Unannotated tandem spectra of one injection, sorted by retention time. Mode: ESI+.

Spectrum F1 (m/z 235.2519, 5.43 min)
(109.1083,14%)
(119.1414,10%)
(133.1233,10%)
(137.1130,18%)
(138.9317,9%)
(151.1356,21%)
(159.1216,15%)
(161.0340,16%)
(161.9974,7%)
(163.1024,14%)
(165.1131,34%)
(166.0216,15%)
(173.1250,8%)
(175.1273,13%)
(179.1490,7%)
(189.0985,100%)
(190.0045,31%)
(191.0570,50%)
(193.0524,25%)
(194.0258,10%)
(194.2240,21%)
(198.9282,13%)
(205.0646,19%)
(207.0652,22%)
(213.1508,13%)
(217.0056,36%)
(217.9597,9%)
(220.0845,12%)

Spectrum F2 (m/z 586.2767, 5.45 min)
(235.0854,5%)
(305.9837,2%)
(334.0797,2%)
(351.9903,8%)
(371.9490,2%)
(405.8250,2%)
(406.0699,3%)
(428.0356,2%)
(458.0133,4%)
(522.0010,6%)
(522.9861,3%)
(524.1213,2%)
(525.0314,5%)
(538.0985,2%)
(539.0499,17%)
(539.9842,15%)
(540.9751,6%)
(541.3392,2%)
(542.0445,3%)
(567.0168,4%)
(567.9568,100%)
(568.9629,29%)
(570.0957,4%)

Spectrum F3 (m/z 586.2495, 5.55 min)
(334.0002,44%)
(351.9444,21%)
(352.1185,17%)
(379.9884,21%)
(443.2940,34%)
(476.1275,19%)
(496.0098,25%)
(498.0761,18%)
(499.0792,16%)
(522.8119,27%)
(523.0532,18%)
(534.1781,23%)
(538.7112,32%)
(539.9049,80%)
(541.7492,16%)
(542.2037,21%)
(546.0936,30%)
(548.3795,18%)
(555.6198,17%)
(557.2047,18%)
(565.4030,18%)
(566.9541,47%)
(567.9883,100%)
(568.3127,20%)
(569.0081,69%)
(569.9164,32%)
(570.1913,20%)
(570.9698,23%)

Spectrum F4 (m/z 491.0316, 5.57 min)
(187.0612,11%)
(201.0476,13%)
(231.0851,11%)
(257.0186,100%)
(309.0735,13%)
(311.0331,11%)
(312.0436,16%)
(330.0269,18%)
(337.0991,15%)
(338.0834,12%)
(391.1108,14%)
(401.9853,21%)
(403.0048,12%)
(416.1628,17%)
(442.6816,15%)
(444.1488,11%)
(446.0379,15%)
(447.2475,13%)
(452.9469,14%)
(462.1181,20%)
(464.0287,13%)
(469.1633,20%)
(471.2289,23%)
(472.1060,27%)
(472.9369,21%)
(473.1391,11%)
(474.1174,35%)
(478.9668,13%)

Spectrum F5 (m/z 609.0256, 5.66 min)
(445.1693,2%)
(458.0820,2%)
(548.2191,3%)
(555.0564,7%)
(556.0114,3%)
(573.0315,76%)
(574.0221,26%)
(575.0048,4%)
(576.1169,2%)
(589.2612,5%)
(590.0582,4%)
(591.0421,89%)
(592.0305,28%)
(593.0182,8%)
(599.4487,3%)
(607.0966,2%)
(609.0231,100%)

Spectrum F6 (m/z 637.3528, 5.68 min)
(591.0473,12%)
(592.0668,4%)
(609.0276,100%)
(610.0135,31%)
(610.4905,2%)
(611.0040,8%)
(619.1072,2%)

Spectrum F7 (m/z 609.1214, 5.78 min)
(452.1468,4%)
(466.9504,3%)
(503.9524,3%)
(536.9975,5%)
(541.7094,4%)
(545.0833,8%)
(545.9883,3%)
(547.0830,5%)
(555.0258,11%)
(556.8580,7%)
(558.8969,3%)
(562.0460,4%)
(564.0104,4%)
(567.0178,4%)
(573.0311,100%)
(574.0154,41%)
(575.0601,23%)
(580.0950,6%)
(580.8838,3%)
(583.1335,4%)
(585.5283,5%)
(586.2346,4%)
(590.0870,3%)
(591.0426,100%)
(591.3771,8%)
(592.0313,39%)
(592.9729,16%)
(607.0096,4%)

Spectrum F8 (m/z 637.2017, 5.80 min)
(249.1137,3%)
(508.9680,4%)
(511.0205,3%)
(511.5583,5%)
(586.2416,2%)
(591.0298,14%)
(592.0350,18%)
(592.8959,2%)
(609.0149,100%)
(610.0106,33%)
(610.5635,3%)
(610.9886,6%)
(615.6011,4%)
(618.0115,2%)
(619.0438,2%)

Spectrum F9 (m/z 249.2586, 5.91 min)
(111.1171,37%)
(112.0154,3%)
(135.1201,4%)
(147.0682,19%)
(176.0271,21%)
(177.1385,5%)
(179.1283,17%)
(189.1277,4%)
(193.1148,2%)
(203.1219,100%)
(204.0932,12%)
(205.0855,17%)
(206.1682,2%)
(207.1089,5%)
(221.1291,4%)
(231.1097,5%)
(235.1030,2%)

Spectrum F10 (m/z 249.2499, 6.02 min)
(105.0529,8%)
(111.1037,48%)
(145.1395,22%)
(147.1440,33%)
(176.0751,34%)
(177.1214,8%)
(190.9574,4%)
(192.1147,11%)
(203.1121,100%)
(203.8669,31%)
(204.0640,16%)
(205.0017,41%)
(219.0755,79%)
(220.0381,15%)
(221.1151,8%)
(231.9597,11%)
(234.0844,6%)

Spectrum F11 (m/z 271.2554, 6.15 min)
(120.0797,5%)
(128.1112,4%)
(142.9590,27%)
(159.1780,22%)
(164.9906,17%)
(168.0515,12%)
(169.2094,44%)
(205.8907,7%)
(211.0521,21%)
(215.0961,22%)
(216.0169,8%)
(217.2724,19%)
(225.0165,8%)
(226.2093,36%)
(235.2718,31%)
(236.9887,4%)
(238.8344,57%)
(251.9596,27%)
(252.9872,100%)
(255.0851,33%)
(255.2737,42%)
(257.0453,80%)
(257.2949,19%)
(259.8970,22%)
(268.7090,28%)

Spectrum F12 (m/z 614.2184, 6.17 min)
(231.1445,37%)
(317.9397,38%)
(370.2536,34%)
(452.1804,28%)
(465.9846,28%)
(485.9473,34%)
(488.2010,32%)
(524.1786,39%)
(537.0801,41%)
(552.6494,37%)
(553.8586,33%)
(554.9502,65%)
(564.0795,27%)
(566.9669,39%)
(568.0369,45%)
(572.8375,35%)
(575.9982,29%)
(579.7906,29%)
(580.3671,27%)
(586.9833,54%)
(588.7118,36%)
(591.2394,34%)
(592.7791,31%)
(594.7819,29%)
(595.0071,39%)
(596.0511,100%)
(597.0436,97%)
(598.1230,36%)

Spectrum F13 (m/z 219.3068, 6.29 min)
(159.0845,26%)
(164.9281,27%)
(173.1774,18%)
(175.0177,3%)
(176.8430,30%)
(176.9987,27%)
(177.1602,6%)
(178.0783,27%)
(180.9725,10%)
(194.9592,26%)
(196.1783,15%)
(199.1781,21%)
(200.0208,100%)
(200.9893,9%)
(201.2442,20%)
(201.9893,8%)
(203.0100,2%)
(203.8327,7%)

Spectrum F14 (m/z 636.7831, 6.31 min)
(547.8978,4%)
(561.0623,5%)
(570.9745,4%)
(586.1956,5%)
(588.9821,6%)
(590.1638,7%)
(590.9545,22%)
(592.0812,7%)
(593.1215,6%)
(598.9980,7%)
(600.0236,7%)
(602.0677,8%)
(606.8508,5%)
(607.0723,4%)
(609.0275,100%)
(610.0540,32%)
(612.0836,4%)
(612.7281,6%)
(612.9282,4%)
(614.2393,7%)
(617.1644,9%)
(617.8107,10%)
(618.3683,5%)
(619.1192,13%)
(619.9611,7%)
(620.2977,8%)
(627.8352,6%)
(630.5906,4%)

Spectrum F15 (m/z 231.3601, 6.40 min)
(128.1284,3%)
(134.1153,4%)
(139.0843,2%)
(143.0529,3%)
(147.1156,5%)
(161.1991,7%)
(171.1206,9%)
(172.0839,3%)
(175.0460,10%)
(177.0217,11%)
(188.0817,18%)
(189.1294,11%)
(189.9458,6%)
(198.1393,2%)
(199.1429,5%)
(200.9901,3%)
(203.0667,100%)
(204.0505,5%)
(212.0228,6%)
(215.9596,2%)
(220.9993,6%)

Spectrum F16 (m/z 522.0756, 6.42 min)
(260.0622,24%)
(273.1301,31%)
(287.9801,100%)
(289.0212,58%)
(305.0635,38%)
(307.0735,38%)
(346.0171,37%)
(369.1110,33%)
(458.0186,35%)
(463.1729,34%)
(475.0144,46%)
(477.8934,37%)
(484.3286,31%)
(488.9495,53%)
(490.8322,32%)
(498.2332,24%)
(499.4993,25%)
(500.3879,39%)
(500.6741,28%)
(503.0657,67%)
(503.3309,30%)
(504.1478,57%)
(505.2339,83%)
(505.9495,34%)
(506.1996,31%)
(512.0442,33%)
(513.2410,24%)
(515.6511,43%)

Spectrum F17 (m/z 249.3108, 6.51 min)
(109.1057,2%)
(119.1384,3%)
(133.1661,3%)
(137.1402,4%)
(147.1072,100%)
(148.0969,8%)
(161.0980,6%)
(165.0706,14%)
(175.1082,7%)
(179.0595,4%)
(185.1310,5%)
(189.0774,8%)
(203.1149,20%)
(204.1562,2%)
(213.1012,15%)
(231.0910,50%)
(232.1247,4%)

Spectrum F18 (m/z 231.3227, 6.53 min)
(147.0963,100%)
(147.9771,4%)
(161.1311,13%)
(162.9902,2%)
(170.1565,11%)
(175.0104,5%)
(175.2122,2%)
(185.1084,3%)
(188.0731,2%)
(189.0631,13%)
(203.1034,7%)
(213.0687,18%)

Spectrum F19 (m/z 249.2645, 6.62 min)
(100.1133,3%)
(105.1336,5%)
(111.1385,11%)
(121.1475,6%)
(137.0509,4%)
(147.0771,100%)
(148.0936,18%)
(148.1699,4%)
(160.9565,8%)
(165.0433,22%)
(175.1152,8%)
(176.0256,3%)
(179.1353,8%)
(187.1468,3%)
(189.1003,7%)
(203.1005,34%)
(204.1524,10%)
(205.1781,3%)
(206.1048,3%)
(213.1623,5%)
(219.1166,3%)
(221.0527,3%)
(225.8344,3%)
(230.1267,2%)
(231.0951,92%)
(232.1155,9%)
(232.9912,5%)
(234.0615,3%)

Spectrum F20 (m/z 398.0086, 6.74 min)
(185.0854,38%)
(239.8727,52%)
(276.9826,33%)
(291.0621,24%)
(301.0984,31%)
(310.1223,56%)
(327.2422,28%)
(331.1560,46%)
(337.1136,31%)
(339.0800,32%)
(343.0946,36%)
(351.0084,54%)
(352.1062,36%)
(352.9975,45%)
(353.8338,22%)
(355.9460,23%)
(361.0533,22%)
(366.1668,26%)
(370.7701,24%)
(373.9471,33%)
(374.9208,29%)
(379.0785,100%)
(379.3557,38%)
(379.6992,23%)
(380.0764,31%)
(380.9273,40%)
(382.2425,23%)
(386.7717,32%)

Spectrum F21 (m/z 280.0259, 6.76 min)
(120.1064,8%)
(137.0869,4%)
(138.0259,5%)
(147.9803,9%)
(150.0891,7%)
(153.0011,8%)
(154.0520,10%)
(167.1256,10%)
(180.0474,100%)
(181.0604,4%)
(182.0200,12%)
(201.0712,7%)
(205.0428,8%)
(219.0231,9%)
(220.0180,14%)
(220.9815,4%)
(230.0384,4%)
(234.8927,6%)
(236.9576,14%)
(239.7715,5%)
(240.9903,5%)
(245.2152,9%)
(248.1413,5%)
(249.1616,8%)
(260.1285,17%)
(261.0803,11%)
(262.0865,7%)
(278.1208,4%)

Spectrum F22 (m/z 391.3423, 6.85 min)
(112.9910,5%)
(148.9922,22%)
(193.0312,5%)
(197.1606,6%)
(211.0847,9%)
(221.1404,6%)
(227.1379,8%)
(249.0758,5%)
(253.0828,9%)
(266.2330,6%)
(268.1357,8%)
(271.0593,100%)
(271.9471,17%)
(276.9913,5%)
(317.1881,5%)
(337.1478,6%)
(344.0709,6%)
(349.0184,12%)
(362.0348,9%)
(363.1180,8%)
(368.2468,5%)
(369.9849,5%)
(370.9905,6%)
(372.1652,15%)
(372.8922,7%)
(373.1709,6%)
(375.2199,18%)
(386.2313,6%)

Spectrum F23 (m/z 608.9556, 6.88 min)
(429.0222,15%)
(441.1053,17%)
(474.8215,14%)
(509.1675,15%)
(525.4694,17%)
(551.0990,15%)
(554.8935,15%)
(555.1492,19%)
(558.9601,15%)
(562.0157,19%)
(563.0349,17%)
(563.9970,18%)
(567.9658,17%)
(573.0389,78%)
(574.0436,20%)
(578.1869,18%)
(580.5800,15%)
(586.2482,16%)
(589.2928,23%)
(589.8099,17%)
(590.0887,33%)
(590.9524,100%)
(591.1222,24%)
(592.0566,79%)
(592.8898,17%)
(593.1906,17%)
(598.2115,25%)
(598.8861,15%)

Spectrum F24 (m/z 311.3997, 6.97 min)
(111.1017,12%)
(169.0490,10%)
(171.1342,15%)
(183.1357,10%)
(198.1435,10%)
(209.1489,10%)
(211.0727,37%)
(215.1471,15%)
(220.9699,14%)
(223.1074,20%)
(225.1419,53%)
(226.0604,15%)
(228.1470,10%)
(239.1596,17%)
(239.9974,10%)
(251.0117,38%)
(251.2837,16%)
(251.9491,13%)
(253.0643,19%)
(255.0287,23%)
(265.2058,90%)
(266.0315,11%)
(275.1606,37%)
(279.0850,12%)
(292.0379,15%)
(293.2028,100%)
(294.1646,22%)
(295.1151,16%)

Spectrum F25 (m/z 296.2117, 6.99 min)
(106.0533,5%)
(137.1327,5%)
(145.1227,4%)
(151.0516,4%)
(154.1318,6%)
(163.2086,5%)
(165.1840,4%)
(168.1940,6%)
(172.1050,22%)
(179.9932,5%)
(184.1794,11%)
(190.9658,4%)
(212.2092,5%)
(213.2066,8%)
(218.1155,4%)
(223.0569,4%)
(237.1151,4%)
(243.1657,7%)
(250.1430,7%)
(251.0229,5%)
(254.1023,5%)
(254.7667,4%)
(267.0531,6%)
(267.8030,4%)
(276.8344,4%)
(277.1687,21%)
(278.2143,100%)
(279.2012,36%)

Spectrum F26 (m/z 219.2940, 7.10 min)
(157.1115,14%)
(159.0533,100%)
(163.0532,74%)
(175.9283,33%)
(176.1250,6%)
(177.0484,11%)
(184.0220,62%)
(200.9584,70%)
(204.1055,6%)
(205.0516,28%)

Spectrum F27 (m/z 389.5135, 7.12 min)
(147.0332,7%)
(167.1151,14%)
(177.0613,10%)
(191.0439,14%)
(193.0894,20%)
(195.0812,8%)
(213.0144,12%)
(219.0322,20%)
(220.0193,12%)
(223.0686,69%)
(224.0480,17%)
(237.0251,19%)
(238.0273,7%)
(241.0793,14%)
(249.0597,7%)
(251.0727,11%)
(269.0131,100%)
(270.0400,14%)
(271.0458,10%)
(333.2288,7%)
(340.7364,6%)
(343.1360,10%)
(367.1492,8%)
(370.3599,11%)
(371.1827,16%)
(372.2126,12%)
(376.9174,7%)
(387.8214,7%)

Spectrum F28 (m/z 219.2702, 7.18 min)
(113.8654,22%)
(122.0543,31%)
(139.0197,18%)
(157.1155,16%)
(173.9905,32%)
(175.9587,31%)
(176.8034,32%)
(195.1112,3%)
(199.9612,46%)
(201.0970,100%)
(203.9907,28%)

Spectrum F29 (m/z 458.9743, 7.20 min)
(241.0370,100%)
(242.0867,10%)
(245.1515,3%)
(277.9998,3%)
(301.0532,2%)
(338.1099,2%)
(365.1600,3%)
(375.1426,2%)
(395.0875,2%)
(403.2607,2%)
(411.2116,2%)
(412.1568,2%)
(421.1916,5%)
(423.1228,4%)
(424.1761,2%)
(429.2544,3%)
(437.0101,3%)
(439.1473,6%)
(439.3596,3%)
(440.0788,3%)
(440.2973,3%)
(440.9666,3%)
(441.2173,11%)
(442.0513,2%)
(442.2468,3%)
(443.2229,3%)
(449.2123,2%)
(452.1158,2%)

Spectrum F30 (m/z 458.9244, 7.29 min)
(241.0287,26%)
(249.0636,16%)
(259.0354,12%)
(285.2543,11%)
(288.3476,15%)
(313.2047,14%)
(338.1215,12%)
(339.0226,11%)
(359.2267,14%)
(383.9338,12%)
(403.1784,15%)
(404.1930,20%)
(405.3569,17%)
(406.2772,17%)
(411.2021,13%)
(412.0669,12%)
(421.3001,34%)
(422.2826,24%)
(423.2758,37%)
(431.2532,15%)
(438.1607,14%)
(439.1612,100%)
(440.1960,58%)
(441.1808,51%)
(442.2264,20%)
(443.1247,13%)
(448.2040,13%)
(450.3488,15%)

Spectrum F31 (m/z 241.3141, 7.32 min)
(105.0769,56%)
(122.1529,100%)
(123.0751,16%)
(160.9912,41%)
(170.0165,5%)
(177.0816,53%)
(183.0327,14%)
(185.0211,27%)
(197.8656,21%)
(198.9796,4%)
(208.0531,20%)
(213.0491,6%)
(217.9905,15%)
(222.1618,29%)
(223.0133,52%)
(223.1968,39%)
(223.9860,5%)
(232.8038,7%)

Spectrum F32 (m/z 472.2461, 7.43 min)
(136.0768,14%)
(216.9744,15%)
(234.0158,13%)
(249.1679,14%)
(309.1975,17%)
(313.1942,13%)
(333.7725,12%)
(338.2698,13%)
(345.3264,17%)
(347.1353,13%)
(351.0062,15%)
(383.2053,14%)
(399.1320,13%)
(417.2285,22%)
(426.9030,13%)
(429.9117,14%)
(435.1764,38%)
(435.3490,22%)
(436.2802,23%)
(437.2171,36%)
(445.9483,13%)
(447.9869,15%)
(453.1864,100%)
(453.4255,48%)
(454.2308,31%)
(455.1922,75%)
(456.0975,14%)
(463.3856,25%)

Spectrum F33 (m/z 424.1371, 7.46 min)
(264.0966,14%)
(267.1718,20%)
(279.0479,20%)
(281.2069,18%)
(323.1345,17%)
(331.1204,15%)
(335.0312,16%)
(343.2184,18%)
(361.2833,12%)
(373.3868,13%)
(377.2445,24%)
(379.1495,17%)
(381.0737,18%)
(382.2662,24%)
(382.6519,13%)
(387.2245,27%)
(389.1989,35%)
(394.3348,19%)
(395.2060,85%)
(396.3011,22%)
(402.0345,14%)
(404.3655,13%)
(405.2055,80%)
(406.0203,87%)
(406.3661,30%)
(407.1032,100%)
(407.3538,20%)
(408.0674,14%)

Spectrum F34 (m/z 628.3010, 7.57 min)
(288.0442,9%)
(331.9937,4%)
(371.4358,2%)
(551.2265,2%)
(563.1541,3%)
(566.0615,4%)
(566.2551,4%)
(567.1257,5%)
(581.0444,3%)
(582.0458,2%)
(583.1407,6%)
(584.0584,5%)
(584.2356,4%)
(585.1698,12%)
(586.1460,6%)
(587.0037,3%)
(592.0053,3%)
(593.0444,3%)
(594.1807,3%)
(599.0787,3%)
(609.0715,6%)
(609.2672,2%)
(610.1147,100%)
(611.0956,45%)
(612.0803,14%)
(617.3131,2%)

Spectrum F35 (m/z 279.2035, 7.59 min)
(122.9642,10%)
(146.0529,7%)
(148.1051,6%)
(149.0374,20%)
(151.0525,7%)
(163.0668,14%)
(166.9996,100%)
(177.1161,6%)
(180.0247,60%)
(182.0051,11%)
(187.0844,11%)
(190.9917,7%)
(197.0219,7%)
(204.9282,9%)
(215.0676,16%)
(217.1087,8%)
(218.0785,7%)
(218.9789,12%)
(221.1259,8%)
(233.1591,11%)
(235.1098,8%)
(243.2755,15%)
(252.1237,13%)
(256.9667,7%)
(259.2420,6%)
(261.0823,37%)
(275.9147,9%)
(277.0071,9%)

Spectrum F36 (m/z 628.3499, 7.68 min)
(499.0118,8%)
(526.2170,5%)
(550.2654,4%)
(551.0533,6%)
(552.1743,10%)
(566.0537,5%)
(568.1877,6%)
(569.7885,4%)
(581.0682,7%)
(582.0880,8%)
(583.1976,4%)
(584.1307,7%)
(585.1237,12%)
(592.1127,11%)
(598.0367,6%)
(599.0804,5%)
(599.6803,4%)
(600.3709,7%)
(605.0115,9%)
(605.9738,5%)
(609.1261,24%)
(610.0979,100%)
(610.4807,5%)
(611.1488,53%)
(612.0615,19%)
(619.3351,4%)
(621.0533,4%)
(621.7163,4%)

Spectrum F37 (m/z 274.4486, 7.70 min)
(102.1018,29%)
(117.0844,4%)
(144.1225,10%)
(203.1878,7%)
(208.9592,3%)
(212.2400,2%)
(228.2249,7%)
(229.1808,3%)
(230.2333,5%)
(236.9598,3%)
(247.8030,4%)
(250.9909,3%)
(252.8913,5%)
(254.7414,3%)
(255.1371,9%)
(256.2280,100%)
(257.2295,15%)
(257.9580,3%)

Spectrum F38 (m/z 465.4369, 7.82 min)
(185.0057,52%)
(186.0385,5%)
(203.0038,63%)
(227.8654,4%)
(285.1200,100%)
(286.1297,26%)
(303.1171,83%)
(304.1578,14%)
(307.2408,5%)
(323.0993,4%)
(328.8359,4%)
(331.1784,4%)
(339.0723,5%)
(347.0220,4%)
(385.3666,6%)
(389.7723,4%)
(391.2094,5%)
(419.0405,7%)
(421.1349,33%)
(422.0892,16%)
(429.3997,5%)
(431.9995,5%)
(441.0847,5%)
(446.0651,18%)
(447.2484,19%)
(448.1660,33%)
(448.9528,7%)
(449.1700,6%)

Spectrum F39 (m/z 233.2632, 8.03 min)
(147.0513,3%)
(199.0219,3%)
(213.0848,3%)
(216.7721,10%)
(217.7827,18%)
(218.0725,100%)
(218.9904,6%)

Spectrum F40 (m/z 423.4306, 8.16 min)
(215.0345,8%)
(262.1192,7%)
(269.1712,10%)
(281.0531,10%)
(295.1174,9%)
(305.1044,9%)
(310.9680,7%)
(313.1891,8%)
(317.2707,11%)
(338.3101,7%)
(340.1372,13%)
(369.2004,8%)
(376.1127,20%)
(379.1023,7%)
(381.1290,9%)
(382.0944,33%)
(382.8888,12%)
(383.0922,12%)
(395.9428,9%)
(397.3425,8%)
(400.7246,8%)
(404.0839,18%)
(404.3648,12%)
(405.1964,100%)
(406.1741,33%)
(407.2112,15%)
(410.0323,8%)
(410.3993,7%)

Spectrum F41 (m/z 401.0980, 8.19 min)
(201.0951,100%)
(217.1691,24%)
(244.9271,24%)
(257.0876,19%)
(287.3305,38%)
(294.9994,24%)
(301.0071,22%)
(303.1427,28%)
(311.0535,31%)
(317.1482,30%)
(327.1011,27%)
(329.0250,22%)
(338.8347,29%)
(342.1088,60%)
(355.0280,22%)
(364.2091,20%)
(369.1527,18%)
(373.0431,75%)
(377.8976,22%)
(381.1726,32%)
(382.1989,75%)
(383.1002,77%)
(384.2961,34%)
(388.0363,37%)
(388.4300,29%)
(390.8506,19%)
(391.4618,27%)
(391.7170,23%)

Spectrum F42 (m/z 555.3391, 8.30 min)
(163.0804,3%)
(189.0764,5%)
(233.2004,7%)
(243.2265,2%)
(259.0993,100%)
(260.1146,12%)
(261.0843,11%)
(262.1381,3%)
(277.1188,9%)
(511.2333,7%)
(512.2400,3%)
(536.3774,3%)
(537.1726,26%)
(537.9124,3%)
(538.1523,6%)
(538.9971,3%)
(539.1813,3%)

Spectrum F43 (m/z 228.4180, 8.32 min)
(109.0829,11%)
(111.1157,12%)
(116.1468,12%)
(131.9906,25%)
(135.1471,11%)
(145.0844,10%)
(150.0534,20%)
(154.1149,15%)
(155.0205,11%)
(164.9797,27%)
(166.9941,25%)
(170.9286,18%)
(171.1386,33%)
(176.1277,58%)
(177.1153,15%)
(181.0246,15%)
(183.0174,60%)
(186.9587,33%)
(188.0525,14%)
(191.1606,47%)
(193.1960,24%)
(196.9907,15%)
(209.0525,100%)
(210.0872,27%)
(210.9357,15%)
(211.0875,12%)
(212.1144,11%)

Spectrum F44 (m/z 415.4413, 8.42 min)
(117.1236,2%)
(119.1478,100%)
(120.1490,9%)
(127.0673,8%)
(133.0696,12%)
(151.0690,3%)
(247.0727,6%)
(251.1542,2%)
(259.0418,4%)
(277.0461,11%)
(278.0897,2%)
(279.1011,10%)
(295.0690,30%)
(296.1615,3%)
(397.1606,14%)
(398.2458,4%)

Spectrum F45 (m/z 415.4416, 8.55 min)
(117.0875,4%)
(119.1446,100%)
(120.1441,4%)
(127.1141,7%)
(133.0674,9%)
(145.1228,4%)
(151.1690,3%)
(247.0358,8%)
(258.9672,4%)
(277.0569,15%)
(278.0334,2%)
(279.0520,4%)
(279.2215,2%)
(295.0711,36%)
(296.1082,8%)
(397.1568,20%)
(398.1135,2%)

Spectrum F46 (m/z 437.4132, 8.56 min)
(158.9614,4%)
(191.0358,4%)
(226.2718,5%)
(243.0855,4%)
(303.0790,100%)
(304.0812,17%)
(363.2059,5%)
(381.7913,6%)
(390.9195,4%)
(392.9471,4%)
(396.9340,9%)
(399.9998,5%)
(401.1638,7%)
(403.1058,7%)
(405.1014,5%)
(407.0473,7%)
(407.2266,4%)
(411.2581,4%)
(415.4396,5%)
(416.1283,6%)
(418.2233,12%)
(419.2003,13%)
(420.1929,12%)
(421.2538,6%)
(421.8975,4%)
(426.1468,4%)
(426.4930,5%)
(428.0169,13%)

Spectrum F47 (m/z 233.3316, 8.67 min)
(111.1160,12%)
(118.0525,15%)
(120.9895,17%)
(133.0531,25%)
(154.9540,4%)
(163.1603,91%)
(170.1761,9%)
(174.0838,23%)
(190.2084,20%)
(191.1449,12%)
(193.8969,27%)
(203.2094,20%)
(209.9109,21%)
(213.2094,22%)
(213.7525,59%)
(213.9413,15%)
(215.0844,45%)
(217.1470,17%)
(218.0921,100%)
(218.9577,7%)

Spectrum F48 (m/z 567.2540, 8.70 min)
(513.1350,5%)
(521.8707,2%)
(531.0546,79%)
(532.0585,28%)
(533.1543,4%)
(549.0778,100%)
(550.0589,31%)
(551.0547,5%)

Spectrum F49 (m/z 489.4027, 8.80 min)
(184.9933,47%)
(288.1157,4%)
(327.1324,100%)
(328.1663,13%)
(330.8660,3%)
(339.0866,4%)
(384.1033,5%)
(399.1075,4%)
(400.0846,5%)
(416.2400,6%)
(417.7845,3%)
(418.1242,4%)
(424.2668,4%)
(443.0818,15%)
(444.2394,5%)
(447.1615,4%)
(449.9564,4%)
(453.1358,7%)
(454.0803,7%)
(459.5564,5%)
(461.8098,4%)
(464.3378,4%)
(470.0954,6%)
(471.1870,20%)
(472.1449,15%)
(472.3976,3%)
(473.2378,8%)
(473.4432,7%)

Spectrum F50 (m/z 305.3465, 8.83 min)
(123.0151,29%)
(136.9900,57%)
(147.1003,29%)
(148.9808,24%)
(161.0376,100%)
(163.0574,30%)
(175.0793,34%)
(177.1305,48%)
(185.0844,39%)
(188.9206,45%)
(189.1146,42%)
(190.9632,32%)
(193.0185,67%)
(193.9312,27%)
(203.0101,34%)
(206.9278,23%)
(213.0546,29%)
(221.0803,50%)
(222.2094,24%)
(228.1782,30%)
(263.1510,24%)
(269.0878,38%)
(278.0494,35%)
(278.8089,28%)
(280.7439,52%)
(287.1150,35%)
(288.1924,27%)
(300.0842,30%)

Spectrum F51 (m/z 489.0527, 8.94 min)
(235.1429,100%)
(236.1561,20%)
(253.1291,10%)
(254.0228,3%)
(263.1780,12%)
(327.1006,7%)
(359.0249,4%)
(361.9051,3%)
(373.9974,3%)
(384.0514,6%)
(385.1458,3%)
(386.1902,3%)
(388.1590,3%)
(407.3343,3%)
(409.1471,3%)
(424.1603,4%)
(430.0097,3%)
(442.3653,3%)
(443.0515,17%)
(444.0824,4%)
(447.2514,3%)
(451.1928,3%)
(460.7747,3%)
(461.0643,2%)
(469.2655,75%)
(470.2765,37%)
(471.2062,14%)
(472.2330,4%)

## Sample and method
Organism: Fungi
Acquired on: amaZon X
Preparation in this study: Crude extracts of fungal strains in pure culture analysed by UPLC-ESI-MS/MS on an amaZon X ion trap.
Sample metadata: method: UPLC-ESI-MS/MS, amaZon X; material: crude extract of pure fungal culture; setting: root endosphere isolate
Title: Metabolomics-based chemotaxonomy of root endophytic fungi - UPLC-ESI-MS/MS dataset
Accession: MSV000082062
